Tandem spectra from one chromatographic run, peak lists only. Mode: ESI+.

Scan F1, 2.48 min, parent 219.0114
125.9738=4.30
140.9978=20.54
143.9251=10.84
143.9846=43.60
144.9694=4.65
158.9529=4.34
159.0085=100.00
160.0116=4.42
163.9918=5.09
168.9496=4.60
219.0132=10.27

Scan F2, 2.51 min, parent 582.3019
98.9760=21.33
121.0634=34.28
121.0988=18.58
137.1311=19.19
195.0022=37.52
287.2406=64.75
414.2588=16.87
421.2249=42.46
504.2863=100.00
504.7886=70.95
505.2888=27.95
541.2731=98.00
542.2740=32.54
543.2912=17.63

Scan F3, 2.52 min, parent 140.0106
78.9972=55.47
80.9921=71.73
90.9894=45.51
95.0486=21.66
97.0064=100.00
99.0048=61.08
106.9548=29.66
110.0095=18.48
110.9909=21.52
119.0141=50.20
124.9638=67.33
125.0016=47.73
125.9740=19.18
134.9624=19.18

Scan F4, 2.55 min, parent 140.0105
78.9599=5.78
78.9947=19.34
80.9938=13.83
86.9962=13.17
97.0082=89.65
99.0046=100.00
110.0081=9.89
110.9884=15.78
115.0147=17.22
117.0142=22.67
121.9842=6.00
122.9847=6.61
125.9755=25.49
126.9823=6.95

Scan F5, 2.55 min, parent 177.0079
86.0031=30.49
86.9935=18.08
87.9960=9.11
95.0092=100.00
96.0043=37.55
97.0043=11.94
104.0141=54.39
105.0128=16.20
116.0053=21.42
117.0031=18.75
125.0111=15.34
126.0109=7.93
146.0087=12.00
147.0063=8.68

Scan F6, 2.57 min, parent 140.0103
78.9974=36.84
79.0189=21.89
80.9908=34.89
88.9902=16.72
96.0032=18.74
96.9654=11.10
97.0065=100.00
99.0037=93.55
100.0064=17.86
110.0105=19.49
110.9998=11.42
119.0153=11.17
124.9662=60.89
125.9717=27.83

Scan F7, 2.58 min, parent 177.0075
86.0033=29.57
86.9973=14.69
95.0091=100.00
96.0056=32.28
97.0025=9.13
104.0147=45.73
105.0126=9.95
116.0055=13.44
117.0033=16.49
118.0002=9.08
125.0117=13.61
126.0095=9.55
146.0071=12.50
147.0056=13.89

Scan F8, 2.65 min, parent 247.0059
90.9017=14.59
125.0008=26.03
140.9947=17.86
143.0099=28.17
143.9826=31.69
153.8946=36.67
159.0070=100.00
168.9171=34.84
168.9909=32.10
171.9044=71.04
186.9293=92.24
187.0020=59.77
189.9156=12.87
204.9405=8.40

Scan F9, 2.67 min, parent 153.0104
78.9969=41.82
90.9474=11.79
90.9791=11.38
97.0077=100.00
101.0146=33.33
106.9110=10.91
108.9898=20.09
110.0194=20.94
118.0184=17.48
122.9684=19.02
123.0085=38.40
138.9985=33.84
140.9793=40.38
141.9881=10.58

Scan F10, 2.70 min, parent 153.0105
78.9917=18.70
87.9566=11.16
90.9861=11.77
97.0075=100.00
100.9935=10.67
101.0143=55.13
104.9589=10.06
108.9662=10.67
109.0088=10.06
118.0010=17.71
122.9679=10.89
123.0074=13.76
132.0129=21.12
140.9805=44.17

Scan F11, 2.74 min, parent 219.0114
80.9955=6.68
110.9829=5.34
134.9813=8.59
140.9956=32.06
143.9321=7.69
143.9823=56.59
150.9509=5.31
157.0130=9.33
158.1146=5.20
159.0066=100.00
163.9669=7.58
168.9497=5.61
178.9465=4.74
219.0116=16.24

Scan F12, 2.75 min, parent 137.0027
76.9989=11.39
77.9875=10.04
86.0032=23.62
86.9936=58.64
87.9294=4.81
95.0091=100.00
95.9993=57.96
97.0032=8.70
99.0057=11.07
104.0141=40.67
105.0134=4.95
107.0011=4.19
116.0050=24.10
125.0103=8.32

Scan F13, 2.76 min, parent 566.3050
95.0841=17.79
133.1010=13.23
134.9804=14.99
147.1193=14.06
158.9971=16.61
161.1316=14.16
177.0049=18.37
194.9971=18.43
271.2412=33.81
488.2936=100.00
488.7954=42.14
489.2935=16.09
525.2821=51.03
543.2883=30.54

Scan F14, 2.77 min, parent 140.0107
78.9973=22.11
80.9861=8.54
88.9906=14.82
90.9877=9.40
97.0060=100.00
97.9950=13.04
99.0027=98.49
109.9444=8.80
110.0093=11.58
117.0126=19.92
124.9662=30.32
126.9668=18.01
128.9597=10.66
131.9991=16.02

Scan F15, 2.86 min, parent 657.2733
109.1027=22.12
123.1179=33.62
165.0904=23.03
205.1959=28.37
219.0187=46.41
237.0297=78.22
247.1677=29.88
261.0292=38.72
279.0401=100.00
335.0252=55.32
393.0695=37.82
439.3630=36.35
483.1037=53.91
557.1064=73.68

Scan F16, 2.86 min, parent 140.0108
76.9246=13.40
79.0002=45.36
80.9916=26.90
88.9931=15.01
90.9703=13.92
97.0077=100.00
99.0017=54.64
101.9952=20.26
106.9805=18.54
117.0163=33.67
120.9887=14.01
124.9634=46.17
125.9672=13.21
137.9438=15.62

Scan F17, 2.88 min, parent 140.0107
78.9953=50.34
90.9902=19.38
97.0067=75.98
99.0030=100.00
101.9932=17.37
102.9877=22.99
106.9500=21.72
110.9849=9.22
117.0174=13.34
119.0084=12.08
124.9616=25.42
124.9958=10.06
128.9436=13.77
137.9492=17.48

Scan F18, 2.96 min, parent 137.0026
76.9981=10.61
77.9869=34.72
86.0022=28.98
86.9923=70.17
95.0104=96.92
95.9990=100.00
96.9989=8.48
99.0035=7.90
104.0136=37.92
106.9993=6.47
109.9833=8.86
116.0063=21.56
118.9488=6.27
125.0111=23.71

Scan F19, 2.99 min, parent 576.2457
121.0997=9.91
201.1625=23.50
219.0188=28.96
237.0282=43.87
247.1709=16.33
255.0358=15.39
261.0281=11.56
279.0383=61.38
280.0456=9.28
335.0283=100.00
393.3536=9.27
395.0526=15.55
413.0391=24.52
473.0661=27.05

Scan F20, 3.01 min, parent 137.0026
77.9861=25.54
86.0036=33.76
86.9920=75.39
87.9970=7.24
95.0087=100.00
95.9984=56.25
97.0053=11.46
99.0071=4.73
104.0141=42.77
108.0091=7.46
116.0069=10.50
120.9628=5.37
125.0108=5.77

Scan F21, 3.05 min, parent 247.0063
90.9028=18.29
125.0033=19.01
125.9733=12.81
140.9972=18.93
143.0111=56.59
143.9820=49.41
153.8927=52.20
159.0070=98.34
168.9179=44.97
168.9932=35.69
171.9037=87.40
186.9276=100.00
187.0025=79.30
189.9153=21.34

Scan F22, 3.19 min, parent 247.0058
90.9034=37.43
108.9169=7.53
140.9958=16.06
142.9856=6.35
143.0119=67.58
143.9833=37.77
153.8941=34.50
159.0077=100.00
168.9185=44.09
168.9925=36.30
171.9038=57.23
186.9274=81.25
187.0013=75.24
189.9184=6.54

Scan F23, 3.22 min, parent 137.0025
77.9872=23.03
86.0008=38.84
86.9924=68.75
87.9307=10.78
87.9989=6.20
94.9890=4.76
95.0094=100.00
95.9981=99.27
97.0060=14.38
98.0805=4.51
104.0141=48.02
116.0047=11.83
120.9605=4.21
125.0136=7.17

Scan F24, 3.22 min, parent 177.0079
86.0032=31.88
86.9950=14.06
87.9973=10.06
95.0093=100.00
96.0060=32.15
97.0042=10.21
104.0136=52.69
105.0142=7.83
108.9960=6.46
116.0060=22.31
117.0038=16.72
117.9993=16.59
125.0110=6.49
147.0065=15.37

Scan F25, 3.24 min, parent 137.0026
76.9959=5.96
77.9870=37.01
86.0012=31.37
86.9928=97.02
87.9307=9.28
87.9997=7.39
95.0096=100.00
95.9981=62.74
97.0023=11.99
104.0139=41.04
108.0098=6.63
116.0048=19.57
116.9947=5.98
125.0086=5.38

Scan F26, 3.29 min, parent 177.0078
86.0029=32.96
86.9951=15.98
95.0092=100.00
96.0061=30.00
97.0053=16.91
104.0140=61.77
105.0127=15.14
116.0053=20.76
117.0053=18.63
117.9982=7.43
125.0106=14.04
126.0096=8.95
146.0090=9.19
147.0052=14.38

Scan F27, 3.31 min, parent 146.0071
70.9561=31.93
77.9864=13.02
86.0047=22.20
86.9924=55.18
87.9984=10.92
88.9671=20.06
90.9484=32.35
95.0099=100.00
96.0019=28.32
104.0129=44.12
106.9264=9.39
116.0064=11.95
123.0069=9.22
134.9204=27.34

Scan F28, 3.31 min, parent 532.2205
146.9958=61.28
192.0469=50.24
213.0424=72.51
219.0183=71.58
237.0308=53.71
240.0601=94.29
249.0672=50.34
269.1896=61.77
365.0739=74.80
366.0747=49.41
407.0854=78.91
411.2980=73.88
454.2105=100.00
479.1082=52.34

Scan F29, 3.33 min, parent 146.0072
71.9607=11.49
77.0039=14.70
86.0007=69.29
86.9939=47.56
88.9990=11.66
95.0102=100.00
95.9971=14.11
97.0027=14.11
104.0152=20.72
105.0048=13.99
108.9596=18.51
117.9092=14.94
134.9207=54.69
136.9362=23.80

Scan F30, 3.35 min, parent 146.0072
77.9877=39.04
86.0012=64.79
86.9922=80.86
88.9685=15.16
90.9478=38.72
95.0090=86.23
95.9990=100.00
97.0047=14.75
100.9442=17.44
104.0151=40.99
116.0058=39.84
116.9090=56.49
134.9197=32.76
135.9233=24.45

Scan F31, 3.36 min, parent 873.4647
79.0205=60.50
109.0996=32.67
119.0853=12.09
141.0180=46.78
145.0491=18.73
149.1344=14.86
189.1640=15.49
191.1809=35.42
201.1670=16.03
203.1792=41.55
205.1987=35.21
393.3551=22.09
439.3594=100.00
440.3619=18.96

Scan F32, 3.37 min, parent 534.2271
95.0870=17.97
149.1284=15.67
189.1653=16.85
201.1666=13.53
205.1948=13.59
219.0176=15.95
237.0289=13.79
279.0419=50.34
335.0298=100.00
353.0370=14.47
395.0547=12.38
413.0631=39.92
455.2831=15.77
473.0673=19.62

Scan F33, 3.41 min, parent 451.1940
98.9761=40.94
110.9752=40.23
146.9983=39.40
152.9887=41.55
176.9896=95.46
195.0009=91.41
237.0082=43.53
251.1785=52.25
263.0306=45.87
269.1894=100.00
341.0591=45.58
411.2895=50.54
412.1833=34.23
421.1963=79.88

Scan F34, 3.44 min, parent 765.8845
269.1900=32.32
485.2585=12.68
527.2722=26.05
528.2786=13.81
539.2711=12.82
557.2803=15.70
617.3053=45.78
618.3092=23.93
707.4048=25.34
708.4048=13.27
726.3821=82.23
726.8823=100.00
727.3863=46.46
727.8879=14.32

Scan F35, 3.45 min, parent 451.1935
98.9757=72.02
116.9869=42.26
159.1151=39.65
176.9900=66.70
195.0008=98.19
206.9986=37.94
263.0301=43.38
269.1902=100.00
323.0490=39.70
341.0570=42.21
411.2924=59.08
412.1867=45.29
421.1916=85.40
421.6945=40.62

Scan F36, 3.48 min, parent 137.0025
77.9683=5.91
77.9869=17.69
86.0030=21.07
86.9730=10.85
86.9935=55.91
95.0088=100.00
95.9985=96.73
97.0040=7.74
102.9540=5.57
104.0143=92.68
106.9995=4.53
107.1197=5.21
116.0048=19.45
125.0112=5.64

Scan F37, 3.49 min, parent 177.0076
76.9964=8.76
86.0021=24.94
86.9980=13.55
87.9968=6.15
95.0087=100.00
96.0046=36.13
97.0032=14.03
104.0143=44.26
107.9982=8.18
116.0055=22.35
117.0044=20.47
125.0125=14.06
126.0095=14.12
146.0086=8.91

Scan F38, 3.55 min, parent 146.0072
72.9388=29.42
77.9831=13.09
86.0034=46.24
86.9932=24.02
90.9438=20.53
91.8692=11.82
95.0082=100.00
95.9974=30.86
104.0001=11.92
104.0160=49.76
116.0057=14.99
120.9291=15.37
134.9231=22.30
136.9195=13.73

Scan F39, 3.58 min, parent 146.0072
76.9955=24.16
77.9866=22.42
86.0034=37.16
86.9933=34.96
88.9672=12.33
90.9489=16.21
95.0086=100.00
95.9967=68.85
104.0133=55.27
108.9514=10.85
116.9071=20.86
134.8856=9.47
134.9198=16.39
140.9323=8.35

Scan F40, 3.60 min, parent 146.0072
70.9561=17.30
76.9933=24.52
77.9762=15.60
86.9909=70.26
88.9669=20.29
90.9495=57.03
95.0078=97.85
95.9990=23.06
100.9444=23.13
104.0152=100.00
106.9797=12.92
108.9601=39.14
116.9755=21.59
134.9207=33.74

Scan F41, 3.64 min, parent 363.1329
116.0053=15.60
148.0285=27.59
157.0346=70.02
166.0389=31.27
178.0323=37.48
179.0389=13.75
187.0365=56.15
203.0707=38.35
208.0338=65.72
233.0695=15.91
277.0383=19.21
297.0638=26.37
333.1296=100.00
342.1368=14.06

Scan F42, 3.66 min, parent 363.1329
79.0199=26.22
116.0067=20.89
134.9785=20.24
148.0326=28.98
152.9926=35.25
157.0337=71.78
166.0405=39.38
178.0323=61.72
187.0367=53.71
203.0734=37.35
208.0334=100.00
279.0596=19.69
333.1299=89.36
342.1329=21.81

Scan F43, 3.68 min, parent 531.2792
95.0857=9.34
147.1172=7.14
203.0706=100.00
203.1804=14.77
204.0737=8.20
217.0856=10.10
453.2663=55.91
454.2697=12.45

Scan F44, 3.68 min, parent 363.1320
79.0188=16.02
81.0692=17.76
157.0359=100.00
166.0389=39.06
178.0300=27.17
187.0352=49.61
188.0500=15.78
203.0723=29.42
208.0319=51.37
233.0745=19.36
295.0418=19.81
297.0692=23.61
333.1304=56.15
339.0532=15.94

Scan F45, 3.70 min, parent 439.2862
95.0849=5.83
121.1014=5.06
145.0992=3.84
147.1183=5.76
151.0380=11.54
173.1295=3.67
177.0893=5.73
189.0873=3.63
192.0769=3.95
193.0869=23.55
297.2224=5.18
315.2320=5.42
361.2402=27.42
439.2848=100.00

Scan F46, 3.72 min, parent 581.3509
95.0858=31.15
121.1008=39.55
173.1317=46.22
175.1484=45.85
187.1484=62.55
188.1544=25.39
421.3113=100.00
485.3233=54.69
505.2680=25.61
521.2706=34.94
522.2745=51.56
523.2396=27.83
543.2770=91.31
543.7788=43.43

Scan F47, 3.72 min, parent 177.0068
77.9875=7.87
86.0039=16.71
86.9965=10.41
87.9952=8.79
91.0541=7.53
95.0093=100.00
96.0066=23.28
97.0010=8.93
104.0141=48.95
116.0055=31.71
117.0029=10.67
118.0011=9.52
125.0120=10.63
146.0091=7.68

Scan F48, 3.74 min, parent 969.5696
95.0848=4.24
135.1146=4.04
163.1484=4.07
191.0699=5.66
227.1068=5.44
245.1172=15.04
285.1494=8.40
421.2756=10.57
449.2711=8.37
467.2811=17.70
483.2728=6.77
485.2928=100.00
486.2964=19.85

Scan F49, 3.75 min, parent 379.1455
79.0213=100.00
107.0869=45.07
116.0064=30.52
119.0852=43.04
121.1005=50.15
134.9812=72.12
146.0063=25.29
152.9914=27.32
159.1176=22.44
164.0464=23.52
170.9999=58.54
280.1644=24.27
319.1392=39.09
349.1434=46.63

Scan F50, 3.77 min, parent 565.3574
79.0211=100.00
80.0216=8.80
121.1032=9.77
147.1144=7.51
175.1473=11.86
203.1811=17.24
237.1438=8.56
441.3417=22.28
442.3412=11.17
451.3261=11.30
469.3345=8.55
486.2984=8.24
487.2831=6.93
487.3467=14.55

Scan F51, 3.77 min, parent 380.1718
79.0223=100.00
81.0716=25.51
91.0537=25.39
104.0164=30.54
107.0845=27.37
116.0060=34.57
119.0856=30.42
123.0298=29.17
125.0124=36.69
134.9781=38.06
149.1357=50.78
152.9905=84.28
208.0863=26.20
258.1631=36.74

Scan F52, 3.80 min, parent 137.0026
71.0090=4.41
77.9850=21.13
78.9803=4.57
86.0016=31.84
86.9935=22.45
95.0096=100.00
95.9841=5.62
96.0000=39.53
97.0039=4.79
104.0144=20.86
106.9991=4.39
109.9910=4.26
116.0049=10.72
125.0114=6.26

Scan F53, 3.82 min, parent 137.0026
76.9987=7.13
77.9865=16.50
78.0118=5.95
86.0029=25.05
86.9922=100.00
87.0487=5.70
95.0104=47.75
95.9987=54.54
102.9513=5.70
104.0149=67.87
116.0028=11.08
116.1355=7.02
116.9988=6.34
125.0099=8.80

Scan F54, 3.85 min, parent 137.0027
74.0115=5.59
76.9956=6.77
77.9881=18.70
79.0049=10.71
85.9989=12.25
86.9928=100.00
95.0092=62.74
95.9990=37.87
100.0016=5.06
101.9958=4.47
104.0137=14.20
116.0048=17.13
125.0108=5.00
134.9174=5.65

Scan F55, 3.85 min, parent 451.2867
107.0849=6.43
109.0996=9.08
145.1004=22.92
159.1171=5.55
171.0806=6.17
189.0911=4.95
199.0726=7.71
203.0702=32.42
216.0798=5.06
231.1024=100.00
232.1048=12.09
269.1227=5.04
379.2685=6.02
451.2885=59.57

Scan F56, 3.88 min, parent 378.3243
73.0629=100.00
95.0873=18.75
110.9998=17.66
125.0107=36.16
134.9785=68.02
145.1213=49.78
151.1161=18.25
152.0182=19.59
152.9884=42.38
171.0007=26.25
201.0889=19.18
201.1665=17.41
206.1166=17.92
212.9925=27.00

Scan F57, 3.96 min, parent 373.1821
107.0864=12.27
131.0875=10.72
133.1027=23.68
134.9800=70.36
135.1171=10.08
152.9893=60.55
170.9975=23.88
189.1647=10.11
212.9927=60.01
231.0054=25.39
334.1763=21.50
334.6779=13.32
343.1784=100.00
343.6780=23.16

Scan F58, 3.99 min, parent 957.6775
121.1010=20.48
173.1348=16.94
187.1479=31.64
189.1667=20.85
201.1642=20.95
205.1591=17.68
215.1812=22.79
393.3193=60.06
409.3471=20.12
421.3138=57.62
439.3218=100.00
440.3254=24.35
467.3211=39.84
485.3264=22.72

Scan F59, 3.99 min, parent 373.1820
93.0700=21.81
105.0707=20.51
134.9795=100.00
147.1127=16.46
152.9910=87.40
171.0029=60.79
183.1294=17.15
187.1481=45.26
201.1655=17.70
212.9907=68.46
231.0003=44.09
286.0875=17.15
343.1804=94.43
343.6853=47.31

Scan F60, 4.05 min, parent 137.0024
77.9855=10.75
78.9926=19.46
86.0019=59.42
86.9912=96.14
95.0103=100.00
95.9975=61.18
108.9814=17.42
118.9913=15.00
129.0039=19.65

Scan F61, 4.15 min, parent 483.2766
95.0850=4.14
121.1014=4.23
147.1167=7.17
187.0775=6.24
203.1793=4.84
229.0871=4.52
233.0813=100.00
234.0834=12.32
247.0946=4.39
483.2770=24.08

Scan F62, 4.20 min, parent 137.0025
74.0160=41.63
77.9848=61.33
86.0027=100.00
86.9786=41.26
86.9918=98.73
87.9971=29.83
91.9054=32.96
95.0058=86.18
95.9979=36.47
104.0001=28.74
107.9821=23.94
116.0062=57.67

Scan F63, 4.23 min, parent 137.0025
77.9676=11.19
77.9849=12.81
86.0051=8.87
86.9926=100.00
87.9960=14.27
95.0084=98.29
95.9966=55.86
99.0057=14.04
104.0153=48.68
116.9896=16.13

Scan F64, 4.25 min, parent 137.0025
78.0120=10.32
80.0111=10.19
86.0027=12.87
86.9925=37.52
95.0083=100.00
95.9980=55.62
97.0016=14.28
100.0044=20.04
104.0155=26.95
107.0024=18.03
108.9943=13.07
118.9922=10.72
119.9987=11.53
125.0141=10.25

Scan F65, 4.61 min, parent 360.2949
79.0200=100.00
83.0837=9.98
111.1213=9.41
114.0940=6.06
153.9557=6.34
156.1350=9.20
184.1728=8.56
240.2452=6.15
247.2376=8.05
254.8738=7.15
265.2532=41.80
282.2777=94.09
283.2887=9.77
301.8843=6.90

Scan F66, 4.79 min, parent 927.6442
475.3210=100.00
476.3242=28.27
477.3285=4.05
493.3310=36.40
494.3336=10.01

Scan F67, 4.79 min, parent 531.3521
79.0209=100.00
80.0245=8.26
95.0842=6.48
119.0856=36.94
151.1135=35.57
152.1158=6.74
157.0977=5.61
203.1823=9.84
215.1740=5.80
303.2372=7.79
389.3244=5.54
407.3297=15.94
453.3412=12.32
531.3535=14.26

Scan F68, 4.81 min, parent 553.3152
225.0398=5.02
251.0478=98.63
252.0536=9.69
269.0589=5.71
299.0602=6.71
307.1103=56.84
308.1199=5.29
363.1727=100.00
364.1774=14.18
419.2377=49.07
420.2381=12.54
475.3022=36.47
476.3016=9.79

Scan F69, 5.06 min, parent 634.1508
149.0179=1.06
189.0598=1.08
203.1656=1.10
227.0642=1.08
228.0538=1.15
230.0475=1.51
268.0260=1.14
286.0339=1.40
288.0047=1.27
300.0579=1.50
358.0699=1.09
373.0899=1.97
557.1563=1.17
634.1541=100.00

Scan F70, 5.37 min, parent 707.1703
185.9477=1.96
227.0400=1.91
266.0358=1.71
286.0071=1.79
287.0069=5.30
288.0092=2.36
300.0582=2.06
301.0489=1.72
308.3040=1.96
341.0445=1.60
357.0812=2.24
358.0655=2.00
388.8363=1.70
707.1753=100.00

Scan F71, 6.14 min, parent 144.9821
90.9360=12.74
98.9393=6.44
121.9123=8.03
121.9657=100.00
131.9624=40.21
144.9807=6.17

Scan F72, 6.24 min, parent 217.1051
80.9463=17.04
130.9218=6.26
153.9294=11.34
157.8385=19.13
159.1028=14.90
175.1076=11.40
194.9587=10.55
217.1044=100.00

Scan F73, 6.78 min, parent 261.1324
81.0155=6.03
107.9832=3.55
110.0370=3.97
110.9598=4.16
132.9158=3.43
133.0613=7.05
133.9753=6.67
138.9539=5.63
170.9957=10.81
176.0026=3.55
194.0129=18.46
228.8927=5.16
233.8958=3.88
261.1306=100.00

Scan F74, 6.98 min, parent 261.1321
79.0197=3.61
104.8931=3.29
105.0678=3.50
122.0993=3.58
138.1103=5.07
143.9701=4.48
170.9956=11.91
180.9957=3.63
191.9853=3.66
194.0088=4.88
204.1051=4.56
228.8966=3.63
237.9995=7.48
261.1324=100.00

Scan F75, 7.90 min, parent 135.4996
71.9294=15.91
72.9363=91.26
77.9898=10.70
86.9925=34.62
87.9278=10.75
90.9477=100.00
92.9973=10.56
94.9844=21.64
95.0098=58.45
95.9993=26.66
100.9442=35.13
104.0152=38.65
106.9986=11.74
108.9576=28.12

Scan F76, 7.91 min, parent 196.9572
86.9455=15.54
108.9560=19.46
112.9507=12.60
119.9133=17.35
120.9384=14.40
134.9564=100.00
138.9415=16.06
152.9663=71.09
153.9396=12.22
155.9477=23.90
156.9478=11.39
159.0048=20.81
168.9854=18.25
170.9649=21.79

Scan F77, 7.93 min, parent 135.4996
72.9363=40.45
77.9868=19.64
79.0127=5.93
86.0057=15.73
86.9926=83.69
90.9476=20.04
95.0101=100.00
95.1012=7.17
95.9984=45.58
97.0036=6.30
99.0048=11.08
100.9433=20.57
108.9584=21.44
125.0081=7.91

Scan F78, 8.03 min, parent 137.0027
77.9882=29.88
86.0028=19.29
86.9925=65.38
87.9284=7.60
87.9973=9.63
95.0084=100.00
95.9985=73.44
97.0043=10.32
99.0044=6.22
104.0149=64.65
106.9985=6.43
116.0059=12.42

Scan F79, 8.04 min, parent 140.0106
78.9942=9.61
80.9914=5.54
88.9922=5.86
89.0229=4.15
97.0068=100.00
99.0020=56.25
106.9928=4.48
110.0083=11.25
121.9522=5.18
122.9514=4.18
124.9645=23.66
125.0104=4.50
126.9874=6.97
127.9545=4.35

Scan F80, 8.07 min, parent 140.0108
78.9958=39.67
80.9881=11.61
88.9911=19.93
97.0074=84.96
98.0295=8.40
99.0043=100.00
102.9865=11.99
106.9464=9.36
109.0182=11.61
110.0094=18.21
119.0132=8.48
122.9694=13.55
124.9637=50.68
125.9710=10.88

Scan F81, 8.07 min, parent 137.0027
76.9964=7.59
77.9874=31.93
86.0023=46.04
86.9921=74.27
87.9947=11.35
95.0089=100.00
95.9987=79.49
97.0049=10.75
104.0138=56.30
105.0059=4.49
113.0172=4.05
116.0059=20.85
125.0133=12.11

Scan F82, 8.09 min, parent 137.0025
76.9986=8.06
77.9865=22.46
78.0130=5.11
78.9913=7.78
86.0024=39.06
86.9923=99.46
88.0008=8.20
95.0092=100.00
95.9990=85.25
97.0019=13.23
104.0134=61.13
108.0134=5.18
116.0056=14.01
125.0117=12.54

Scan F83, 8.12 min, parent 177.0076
86.0030=34.18
86.9941=13.92
95.0088=100.00
96.0051=25.81
97.0045=12.24
104.0143=43.31
105.0151=6.02
108.9955=6.23
116.0065=19.90
117.0019=15.98
118.0005=10.85
125.0106=8.19
126.0114=6.58
147.0103=8.14

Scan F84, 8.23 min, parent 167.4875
78.0144=19.34
79.0219=15.44
90.9482=26.07
100.0013=35.35
100.9949=14.06
101.9979=54.15
108.0164=13.54
109.0062=19.14
123.9925=17.37
134.9194=37.48
134.9565=100.00
150.9526=13.34
152.9285=21.91
152.9672=52.69

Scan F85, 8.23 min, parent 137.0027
76.9965=6.65
77.9847=9.61
86.0042=30.30
86.9923=100.00
87.9280=7.92
95.0087=97.41
95.9987=90.28
99.0065=9.52
104.0144=49.49
107.9421=4.92
116.0054=31.40
117.9967=4.90
118.9461=8.83
125.0092=8.59

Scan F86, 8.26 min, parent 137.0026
76.9987=5.17
77.9816=15.62
78.9976=5.94
86.0005=32.35
86.9935=57.67
95.0085=100.00
95.9979=66.85
97.0019=9.04
99.0077=10.49
104.0147=42.60
109.0039=9.57
113.0231=6.95
116.0076=16.21
125.0107=10.77

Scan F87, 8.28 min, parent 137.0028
77.9893=14.66
86.0042=17.49
86.9921=100.00
87.9336=8.26
89.9260=10.75
95.0092=99.51
95.9993=78.32
104.0127=15.34
107.0008=8.99
108.0061=11.44
108.9906=7.14
116.0075=31.23
118.9190=6.94
125.0119=27.86

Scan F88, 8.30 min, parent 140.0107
78.9956=32.28
80.0238=6.95
90.9965=7.04
94.9746=8.48
97.0073=100.00
99.0029=25.66
101.9904=14.62
118.0204=10.22
119.0133=7.89
122.9709=21.03
124.9664=9.46
125.0019=17.44
127.0015=13.40
127.9850=9.73

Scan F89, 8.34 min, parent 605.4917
137.9243=7.00
150.9512=9.20
152.9481=59.28
155.9338=22.18
170.9581=100.00
173.9452=8.88
188.9678=14.18
321.9236=7.47
527.4833=6.49
545.4877=65.58
545.9842=13.81
546.4910=8.94
566.4860=20.75
575.4987=12.36

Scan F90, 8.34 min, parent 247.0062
90.9050=7.84
125.0007=29.52
125.9724=14.20
140.9957=20.19
143.0129=54.54
143.9822=47.00
153.8939=16.61
159.0065=100.00
168.9184=27.44
168.9917=29.83
171.9047=28.69
186.9277=69.34
187.0016=94.43
189.9119=8.08

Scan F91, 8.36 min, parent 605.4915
137.9238=9.39
152.9474=61.08
155.9330=12.07
170.9576=100.00
173.9457=12.70
188.9677=15.50
247.9316=12.83
321.9297=9.00
545.4888=72.80
545.9908=26.00
546.4843=8.74
565.9746=10.25
575.4822=12.26
575.9937=9.95

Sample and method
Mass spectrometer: Maxis II HD Bruker q-TOF
Run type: standard
Study: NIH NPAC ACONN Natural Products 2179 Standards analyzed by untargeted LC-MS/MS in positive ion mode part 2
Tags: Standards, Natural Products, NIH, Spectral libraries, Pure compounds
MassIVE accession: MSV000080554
